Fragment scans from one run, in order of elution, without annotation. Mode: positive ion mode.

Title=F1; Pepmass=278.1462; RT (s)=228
m/z	intensity
276.1757	48
260.2002	61
247.0804	58
245.1114	55
234.1332	80
229.0771	59
218.1077	89
209.1278	49
204.1048	51
201.0935	53
201.0452	100
195.1432	55
183.0759	48
175.1122	50
173.1182	52
155.1053	92
152.0594	52
143.0813	50
111.0795	80
109.0946	50
96.0784	50
95.0843	87

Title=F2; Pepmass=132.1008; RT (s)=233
m/z	intensity
132.1009	89
113.9604	14
103.0434	20
94.0974	3
86.0950	100

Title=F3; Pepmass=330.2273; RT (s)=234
m/z	intensity
330.2260	5
315.1270	5
313.2028	6
296.1947	16
295.1914	95
294.1750	4
277.2182	5
277.1785	13
211.1249	4
210.1218	7
209.1519	6
209.1165	42
191.1067	7
181.1204	5
177.0511	4
163.1105	4
155.1080	5
150.0618	7
149.0598	100
127.1102	7
125.0570	7
105.0327	4

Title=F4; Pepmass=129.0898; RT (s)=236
m/z	intensity
129.0903	100
112.1112	7
111.0822	16
102.0911	10
95.0853	17
91.0355	12
83.0480	12
82.0654	13

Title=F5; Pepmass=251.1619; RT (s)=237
m/z	intensity
251.1622	100
243.1858	8
233.1517	8
224.1348	7
222.1779	8
221.0357	9
211.7694	8
206.1531	7
194.1169	19
192.1117	8
176.1075	14
164.1059	7
153.0892	7
132.0828	8
127.0782	8
120.0908	7
114.0625	7
111.0433	8
106.0645	13
101.0603	8
99.0432	8
95.0873	8

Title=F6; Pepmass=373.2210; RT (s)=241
m/z	intensity
373.2206	100
371.2079	28
371.1702	49
355.1703	26
353.2377	28
339.2011	33
337.1989	39
231.1281	49
227.1259	30
209.1158	33
189.1081	33
167.1077	31
156.0675	24
153.0905	23
149.0591	54
135.0785	24
132.0460	22
127.1156	29
125.0929	39
111.0768	24
99.0444	41
97.1006	36

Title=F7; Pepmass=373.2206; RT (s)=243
m/z	intensity
371.1764	72
356.2130	51
355.2022	65
355.1716	57
354.1986	56
325.1263	49
216.1420	49
213.1143	62
209.1177	47
195.1012	55
175.1120	56
165.0906	47
156.1371	60
151.0714	63
150.0986	49
149.0582	76
127.0730	73
125.0575	56
99.0429	79
97.0628	65
95.0472	100
81.0313	47

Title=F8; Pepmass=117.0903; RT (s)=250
m/z	intensity
117.0908	100
109.0759	36
98.9483	54
87.9684	5

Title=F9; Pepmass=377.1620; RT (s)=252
m/z	intensity
375.2506	42
375.1695	49
361.2042	45
359.2394	42
358.7352	37
258.1000	46
233.1169	38
217.1431	48
207.1320	38
192.1117	56
189.1107	57
187.0919	37
179.1037	38
173.1174	54
165.1268	39
159.1212	38
145.1024	45
133.1037	37
127.0734	48
125.0965	100
123.0453	38
107.0858	36

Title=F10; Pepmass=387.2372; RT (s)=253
m/z	intensity
387.2397	100
369.2665	9
369.2271	15
367.2542	11
353.2031	12
351.2193	10
333.2026	8
305.1736	8
274.1906	9
230.1715	11
227.1307	9
225.1537	11
209.1113	9
199.1311	14
189.1127	15
181.1231	20
171.1019	10
165.0889	9
163.0732	11
153.0893	12
107.0853	11
97.1004	12

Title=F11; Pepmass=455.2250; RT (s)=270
m/z	intensity
455.2257	100
453.2812	11
453.2762	8
453.2127	7
452.2814	7
437.2646	8
423.2635	7
421.2928	6
421.2570	6
420.2760	5
403.2867	5
355.2147	6
308.2162	5
267.1171	6
261.1113	21
233.0801	18
211.0945	5
209.1178	6
148.1109	5
141.0862	7
109.0617	5
97.0924	5

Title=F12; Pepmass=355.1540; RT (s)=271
m/z	intensity
355.1558	90
353.2303	69
339.2199	13
337.1971	9
318.1750	11
299.0913	46
295.1509	14
265.0710	9
235.0930	15
197.0400	12
189.1074	9
181.1257	12
181.0844	9
180.0679	10
180.0380	19
179.0332	100
165.1000	9
155.1057	16
147.0406	15
143.1098	9
107.0981	9
107.0835	16

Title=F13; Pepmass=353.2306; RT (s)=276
m/z	intensity
353.2282	100
351.2131	32
351.1736	14
337.1954	15
337.1584	15
335.2696	12
335.2139	18
334.2000	11
333.1905	20
319.2321	17
310.1419	11
280.2289	14
272.1830	11
271.1083	11
209.1177	11
199.1087	15
179.0281	17
169.1266	11
167.1091	14
114.0984	11
111.0843	17
107.0830	13

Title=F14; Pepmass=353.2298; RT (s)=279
m/z	intensity
353.2300	100
351.2137	21
337.2433	16
331.7264	13
319.1544	13
273.1974	12
271.1380	12
262.2243	12
211.1212	14
209.1164	12
204.1411	13
197.2119	12
189.1120	12
186.1061	14
185.1311	12
181.1220	12
155.1061	12
153.0897	13
150.0877	12
131.9298	13
127.0732	12
126.0869	13

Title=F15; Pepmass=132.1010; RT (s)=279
m/z	intensity
132.1009	100
113.9583	10
90.8933	9
86.0960	49

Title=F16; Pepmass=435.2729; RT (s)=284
m/z	intensity
435.2731	100
433.3365	5
433.2872	5
433.2514	14
417.2642	4
416.2369	3
415.2355	5
399.2386	6
397.2198	4
360.2464	3
352.1431	4
337.1940	4
305.1321	3
245.1360	15
227.1292	11
211.0901	3
183.1018	6
171.0987	4
169.0880	4
151.0722	4
139.1088	5
93.0667	5

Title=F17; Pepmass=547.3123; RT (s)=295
m/z	intensity
547.3115	14
545.3508	17
529.2936	12
511.3220	12
491.3246	12
401.2148	12
376.2627	12
359.2044	10
358.2643	12
339.1114	10
338.1099	34
337.1048	100
261.1106	10
245.1396	21
233.0742	25
215.1410	12
199.0968	16
175.1113	12
171.1011	20
133.0979	10
127.1067	11
125.0985	14

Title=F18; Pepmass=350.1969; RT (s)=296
m/z	intensity
350.1974	100
341.1882	6
334.2984	8
333.2171	7
332.1869	16
314.1722	18
296.1635	12
287.1814	6
272.1639	9
236.0866	9
223.1271	11
218.0825	15
202.0899	8
198.0876	11
190.0848	11
180.1017	10
158.0941	11
144.0937	7
125.0940	8
119.0836	8
111.0823	6
99.0432	6

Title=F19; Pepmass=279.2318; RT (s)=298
m/z	intensity
279.2330	100
265.1229	26
261.2211	59
244.1788	39
234.1406	26
233.1309	43
203.0838	31
191.0798	43
177.1669	22
167.1451	25
151.1455	22
148.1207	22
135.0438	22
123.1180	21
123.0761	21
119.0847	22
117.0669	45
113.0933	21
109.1000	51
105.0679	21
95.0848	23
81.0678	37

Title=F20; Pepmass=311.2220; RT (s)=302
m/z	intensity
311.2232	84
294.2144	41
293.2124	60
291.2045	40
276.1994	44
275.2008	100
247.2016	41
187.1136	41
175.0984	45
163.1134	51
159.1184	37
157.0849	39
155.0735	58
147.1165	47
135.1172	53
121.1000	46
119.0835	40
117.0668	51
111.0801	47
99.0810	59
99.0446	48
93.0700	67

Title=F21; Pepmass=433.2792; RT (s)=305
m/z	intensity
433.2749	61
431.2411	31
416.2740	21
415.2752	20
415.2106	13
315.2955	11
297.1304	15
279.1204	11
278.1681	11
245.1862	11
245.1302	11
241.1427	12
233.0890	18
229.1564	12
195.0961	13
185.1367	11
143.0695	11
141.9873	12
141.0934	17
137.0463	100
133.0645	29
125.0956	13

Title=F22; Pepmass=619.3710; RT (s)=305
m/z	intensity
619.3752	100
617.4644	57
617.4004	44
617.3569	58
617.3171	47
616.4615	75
599.4302	44
599.3400	43
583.3491	61
581.3500	46
431.2572	81
415.2346	57
413.2507	50
379.2104	50
245.1401	85
243.1641	42
227.1265	84
189.1102	42
175.1293	67
171.1042	54
151.1100	44
117.0905	57

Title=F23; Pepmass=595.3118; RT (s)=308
m/z	intensity
595.3111	100
593.3264	47
592.3874	24
435.1963	21
417.2534	22
397.2267	22
383.2180	25
355.2757	21
337.0966	22
318.8880	20
281.1641	23
265.1454	19
245.1393	24
229.1371	24
223.1329	21
217.1416	23
215.1235	27
143.1042	21
137.0970	25
128.0767	20
108.0774	25
107.0873	29

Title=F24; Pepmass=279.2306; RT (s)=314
m/z	intensity
279.2346	100
268.0894	21
263.1561	23
262.1779	23
235.1226	26
219.2111	23
206.1061	25
191.0815	43
183.0813	26
181.1217	23
167.1099	39
165.1333	21
152.1173	21
141.0980	22
126.1248	22
125.0956	24
122.1125	25
117.0722	41
105.0671	21
97.1002	27
91.0536	25
81.0690	25

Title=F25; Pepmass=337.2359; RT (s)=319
m/z	intensity
337.2341	100
335.2219	34
335.1696	12
319.2320	12
313.1991	20
309.1736	10
293.2160	13
283.1837	13
267.1240	13
250.1290	13
211.1048	11
196.0888	10
182.1172	12
158.1060	10
157.1053	11
153.0555	10
135.1135	10
113.0563	10
102.0572	10
99.0770	13
91.0527	10
89.0231	19

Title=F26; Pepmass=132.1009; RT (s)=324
m/z	intensity
132.1013	100
115.0730	8
105.0834	10
87.0972	8
86.0963	27

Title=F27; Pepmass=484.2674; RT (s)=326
m/z	intensity
482.3553	19
482.3407	15
481.1986	13
467.3539	13
467.2980	16
465.3499	24
449.2915	15
440.2432	14
335.1490	14
316.2347	14
312.2558	26
303.2803	14
299.2541	100
293.2159	18
283.1496	19
275.1194	14
227.1294	15
207.1644	13
169.1499	13
109.0969	20
104.1075	13
99.0787	22

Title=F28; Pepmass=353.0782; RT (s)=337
m/z	intensity
353.0775	100
351.2125	71
337.2719	59
333.1999	49
319.2322	67
297.2250	50
292.1916	51
267.0565	49
261.2237	54
249.0826	49
245.2177	88
239.1661	49
233.0821	81
221.1714	54
173.1076	53
163.1517	50
147.1254	53
109.0986	49
107.0815	53
105.0323	75
99.0787	74
93.0685	49

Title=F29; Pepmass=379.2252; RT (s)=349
m/z	intensity
379.2262	52
343.2218	6
329.2584	6
324.1815	7
323.1584	22
305.1520	22
298.1755	7
261.1890	8
249.0890	43
197.7735	7
197.1506	6
193.0249	26
178.9282	8
176.0172	12
175.0151	100
173.1229	7
164.1081	6
151.1138	8
151.0941	7
139.1122	7
134.1078	6
111.0795	6

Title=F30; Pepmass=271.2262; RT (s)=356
m/z	intensity
271.2281	100
255.1904	27
255.1587	27
253.2666	28
253.2101	29
237.2275	42
236.2090	31
235.2080	28
224.2068	50
217.1997	42
209.1566	29
197.1505	30
153.0922	28
149.0147	27
133.0983	39
123.1180	31
111.1137	27
111.0801	31
93.0648	31
90.0512	36
87.0423	29
83.0837	28

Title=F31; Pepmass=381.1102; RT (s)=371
m/z	intensity
381.1104	100
379.2714	11
365.2703	12
363.3164	12
306.2336	13
278.1149	11
267.1528	12
261.1791	11
222.9785	12
211.2027	11
196.8798	14
189.1694	12
178.1365	12
163.1468	11
163.1011	13
161.1547	11
159.1196	13
153.0897	13
141.1287	12
133.1013	11
111.0424	11
100.0726	14

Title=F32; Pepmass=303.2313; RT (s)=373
m/z	intensity
303.2333	100
285.2215	27
269.2147	19
267.2080	25
215.0128	15
210.1928	21
205.1170	18
201.1297	14
190.1768	17
187.1066	14
181.1203	14
147.1151	15
145.0986	17
143.0955	17
131.0875	16
129.0708	24
119.0821	14
117.0711	18
95.0834	15
95.0466	15
94.0704	22
83.0836	18

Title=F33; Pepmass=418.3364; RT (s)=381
m/z	intensity
402.3101	16
401.3043	51
327.2157	45
300.2232	9
299.2176	29
289.1552	9
273.1494	8
271.1398	100
243.1390	16
225.1261	13
215.0663	50
205.1711	8
197.0517	20
188.0658	7
187.0641	81
171.0493	6
169.0498	58
165.1265	6
159.0639	35
144.0707	7
141.0501	27
133.1138	11

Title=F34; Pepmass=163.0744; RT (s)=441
m/z	intensity
163.0764	100
114.9514	15
106.0351	12
105.0317	51
103.0474	14
93.0666	18

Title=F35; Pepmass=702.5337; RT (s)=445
m/z	intensity
702.5320	100
700.5169	42
700.4683	28
700.4380	34
685.5187	44
683.4761	21
503.3002	26
445.2334	32
379.2532	24
371.2478	25
365.1323	58
337.1146	39
335.7245	22
283.1933	24
188.1401	26
184.0715	35
177.1104	60
163.0818	22
160.0941	21
135.1203	22
133.0860	50
125.0980	22

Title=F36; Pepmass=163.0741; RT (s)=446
m/z	intensity
163.0749	100
146.0498	32
143.9983	24
129.0596	54
115.9426	24
107.0796	34
105.0320	88
103.0495	28

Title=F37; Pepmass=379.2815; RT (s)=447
m/z	intensity
379.2808	100
377.3254	19
364.2873	10
363.3149	17
362.3134	11
361.3265	10
337.1686	20
303.2358	14
289.1353	11
278.2544	12
271.2593	13
250.0880	12
195.1267	13
179.0884	14
177.1273	13
164.1488	12
161.1447	10
151.0984	23
139.1451	11
135.0718	13
133.0831	13
89.0606	13

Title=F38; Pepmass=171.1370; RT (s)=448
m/z	intensity
171.1392	100
155.1009	14
125.0934	25
124.9556	20
116.8949	14
101.0595	31

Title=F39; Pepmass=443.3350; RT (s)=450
m/z	intensity
443.3345	100
441.3264	14
429.2937	5
427.3174	5
408.3327	6
389.1682	10
349.2844	6
333.1106	5
315.0926	6
299.1479	5
287.2038	5
285.1976	5
259.0433	8
233.0781	6
231.0381	5
207.1121	5
176.1446	5
173.0923	6
164.1158	6
135.1135	5
133.0868	8
111.0425	5

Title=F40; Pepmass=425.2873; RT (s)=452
m/z	intensity
425.2877	100
423.3560	12
423.2495	13
410.2871	11
409.3520	13
382.1236	10
368.1975	10
343.2145	9
301.2199	12
276.0570	9
243.7224	10
237.0549	22
225.1718	11
199.0012	12
195.0184	10
187.1436	9
180.9936	25
162.9829	9
157.0280	10
134.9814	17
124.0839	11
109.0992	10

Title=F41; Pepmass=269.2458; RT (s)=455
m/z	intensity
251.2328	100
234.2423	34
233.2284	48
199.1658	65
185.1538	36
181.1599	66
177.1628	47
171.1360	50
163.1451	44
153.1609	44
153.1262	42
129.0989	42
121.0978	39
113.1342	36
111.0968	36
107.0856	40
103.0090	40
102.0890	39
98.0997	42
97.1040	63
95.0863	37
81.0671	37

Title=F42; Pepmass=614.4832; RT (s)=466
m/z	intensity
614.4810	100
612.4177	18
611.4407	23
597.4620	29
453.3416	15
428.3570	16
427.3607	28
415.2547	17
397.2064	15
337.1012	49
317.1755	43
261.1106	29
260.1588	14
251.1768	15
233.0821	15
195.0989	14
177.1111	20
171.1167	17
149.0609	25
146.0522	15
133.0852	34
127.1495	18

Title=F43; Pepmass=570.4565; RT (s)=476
m/z	intensity
570.4565	100
567.4186	23
567.3604	20
553.4284	55
335.1571	20
299.1914	19
239.2282	19
231.0775	18
223.1066	21
215.1444	22
209.0046	21
178.1236	20
177.1120	28
164.1057	18
149.0573	32
133.0841	43
114.0859	18
111.0468	21
105.0326	21
89.0582	21
87.0424	36
86.1047	19

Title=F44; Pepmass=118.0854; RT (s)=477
m/z	intensity
118.0873	100
81.0297	42

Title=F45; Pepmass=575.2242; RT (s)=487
m/z	intensity
555.4349	12
542.4205	11
475.2470	13
454.8520	15
398.3478	13
366.1365	21
366.0761	11
365.1330	74
338.1098	44
337.1040	100
277.1874	11
268.1544	12
261.1568	11
261.1093	60
245.2389	14
223.1240	11
199.0950	11
189.1119	12
163.0934	11
149.0610	12
139.0769	13
87.0412	14

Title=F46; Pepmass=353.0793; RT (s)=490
m/z	intensity
353.0803	94
351.2098	70
339.9448	39
333.2913	34
332.3062	35
331.3070	39
313.3010	100
306.2896	53
305.1253	34
295.1490	50
253.1814	45
246.0836	42
239.1358	40
239.1082	48
216.9206	55
198.1036	46
151.0943	36
131.0864	44
121.0994	43
115.0923	46
111.1138	49
97.0474	44

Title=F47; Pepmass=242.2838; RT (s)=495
m/z	intensity
242.2810	100
227.1984	15
225.1476	27
214.8641	8
192.2135	14
175.7909	2
167.1933	20
161.0890	18
155.0215	13
147.0821	16
139.1402	7
137.1263	22
125.0310	22
119.0495	12
101.0613	24

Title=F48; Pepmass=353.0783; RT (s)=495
m/z	intensity
353.0771	53
351.2928	38
351.2132	100
337.2303	30
335.2183	33
333.1958	30
333.1687	48
332.3001	33
331.3044	74
328.0112	32
313.2900	32
293.1303	31
226.9558	29
191.9766	37
176.9710	35
153.0847	34
144.9969	32
136.0762	35
131.0862	30
117.0711	34
103.0555	34
101.0593	36

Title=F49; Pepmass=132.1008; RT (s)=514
m/z	intensity
132.1000	100
115.9640	14
87.0982	18
86.0947	79
84.0911	12

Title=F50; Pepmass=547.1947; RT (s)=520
m/z	intensity
545.3806	8
510.2513	5
433.3685	5
419.2462	5
347.0923	7
339.1045	6
338.1091	27
337.1067	100
337.0411	6
325.0198	6
320.1500	5
293.9892	5
261.2213	5
256.1825	5
233.0778	25
213.0356	6
196.1083	5
181.1876	6
117.0898	5
112.0798	6
109.0989	6
87.0443	6

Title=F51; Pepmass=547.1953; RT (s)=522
m/z	intensity
545.4090	13
512.4022	8
511.3945	13
485.2847	6
434.3126	6
345.2802	6
339.1103	8
338.1707	6
338.1100	22
337.1059	100
314.2714	8
313.2760	9
306.1438	6
282.2145	6
273.1701	14
261.1154	6
237.0625	7
233.0791	48
230.0905	6
183.2107	6
109.1034	6
85.1010	6

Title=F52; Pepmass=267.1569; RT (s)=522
m/z	intensity
267.1574	100
265.3014	7
265.1457	12
255.7564	10
251.1865	14
251.1626	16
250.1511	7
249.1460	11
237.1054	2
225.1004	11
214.1222	11
209.1110	8
208.0860	15
197.1285	14
192.1423	22
191.1076	12
173.0950	11
164.0522	7
152.0072	17
147.0920	16
98.9811	15
95.0506	17

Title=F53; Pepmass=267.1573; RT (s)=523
m/z	intensity
267.1589	100
265.1457	5
249.1594	11
249.1398	9
234.8425	11
209.1154	16
207.1035	7
193.1188	7
177.0929	10
167.1057	8
139.0724	11
97.0964	8

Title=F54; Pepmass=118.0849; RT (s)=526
m/z	intensity
118.0865	100
103.2028	3

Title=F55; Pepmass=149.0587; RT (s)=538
m/z	intensity
149.0596	100
116.9679	11
108.0837	10
106.0413	9
105.0317	38
91.0583	14
84.0911	11

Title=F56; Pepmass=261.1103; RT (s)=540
m/z	intensity
261.1115	100
248.0614	4
242.0712	3
231.2557	5
228.2577	3
227.9334	6
227.8794	3
227.1898	4
227.1642	6
226.8004	6
225.1420	5
215.8913	5
209.1524	5
209.1080	6
201.1368	4
170.7881	7
126.0245	5
110.1082	4
109.1009	5
107.0818	4
95.0467	2
90.9702	7

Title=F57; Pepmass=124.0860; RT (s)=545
m/z	intensity
124.0861	100
121.9101	1
121.8421	1
119.8840	2
118.1318	1
107.9061	1
107.0591	1
106.0065	2
99.9574	1
99.8640	1
95.0563	2
83.0607	1

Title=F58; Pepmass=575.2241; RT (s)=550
m/z	intensity
573.1628	15
572.3969	16
478.3022	10
390.2577	10
367.1466	10
366.1372	17
365.2437	10
365.1344	51
338.1068	29
337.1057	100
261.1095	58
259.0926	11
233.1742	12
227.1832	10
195.1541	9
186.1167	10
175.1340	24
166.1275	15
157.1233	11
117.0906	33
108.0865	12
87.0430	10

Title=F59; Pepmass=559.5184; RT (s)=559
m/z	intensity
559.5195	100
557.4153	3
557.2715	4
556.8774	4
366.1489	4
365.1302	5
337.1056	12
316.8507	4
309.2784	8
291.2111	3
288.1628	3
283.2673	3
279.1970	3
262.2632	5
262.1120	4
255.2309	7
247.2138	4
227.2022	4
216.1309	4
206.1424	4
97.1023	3
83.0861	3

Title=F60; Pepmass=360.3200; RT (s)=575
m/z	intensity
344.2863	3
231.2688	3
164.1711	3
164.1418	15
163.1377	100
159.0229	4
125.1415	2
105.0729	14

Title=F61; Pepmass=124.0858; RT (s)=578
m/z	intensity
124.0864	100
113.9793	2
113.9136	2
109.9285	1
109.0445	2
107.0526	1
106.0718	2
103.0876	2
99.8578	2
95.1026	1
84.9169	2
84.0399	3
83.0605	2
79.0660	1
77.9370	2

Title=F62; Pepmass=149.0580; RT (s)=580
m/z	intensity
149.0589	100
133.0813	11
117.0578	8
110.0951	12
109.9554	18
107.0854	11
106.0347	11
105.0455	12
105.0340	6
104.0200	9
97.0607	10
94.0624	16
80.9474	8
79.0694	16

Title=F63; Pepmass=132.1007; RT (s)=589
m/z	intensity
132.1008	100
111.0176	38
98.1136	3
86.0952	57
80.0787	18

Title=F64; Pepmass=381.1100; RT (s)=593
m/z	intensity
381.1112	100
379.2561	38
379.1851	38
363.3138	35
341.1920	36
339.1682	33
335.0222	26
315.8359	29
310.9095	33
261.1216	31
243.9490	38
221.0299	30
215.7949	31
191.1377	34
184.8880	30
176.0047	26
166.1209	31
161.9659	27
158.9644	45
108.9494	33
90.9730	48
87.0405	41

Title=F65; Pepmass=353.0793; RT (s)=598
m/z	intensity
353.0799	100
351.2140	11
351.1589	7
334.3092	6
328.8688	6
300.2488	6
288.8478	8
254.1404	7
251.1168	7
246.8854	7
231.1345	6
230.1379	38
222.9430	7
213.1108	8
211.1565	7
189.1129	8
141.0012	6
127.1449	6
125.9418	7
124.0816	8
99.0412	8
80.9438	6

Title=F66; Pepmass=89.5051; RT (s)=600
m/z	intensity
88.0023	9
87.0020	100
86.0057	3
79.0189	4
77.9987	10

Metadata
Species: Homo sapiens
Acquired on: maXis
Preparation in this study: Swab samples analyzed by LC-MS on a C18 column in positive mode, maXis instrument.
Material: swab, mouth
Method: C18 column, positive mode, maXis
Study: Surferbiome London
MassIVE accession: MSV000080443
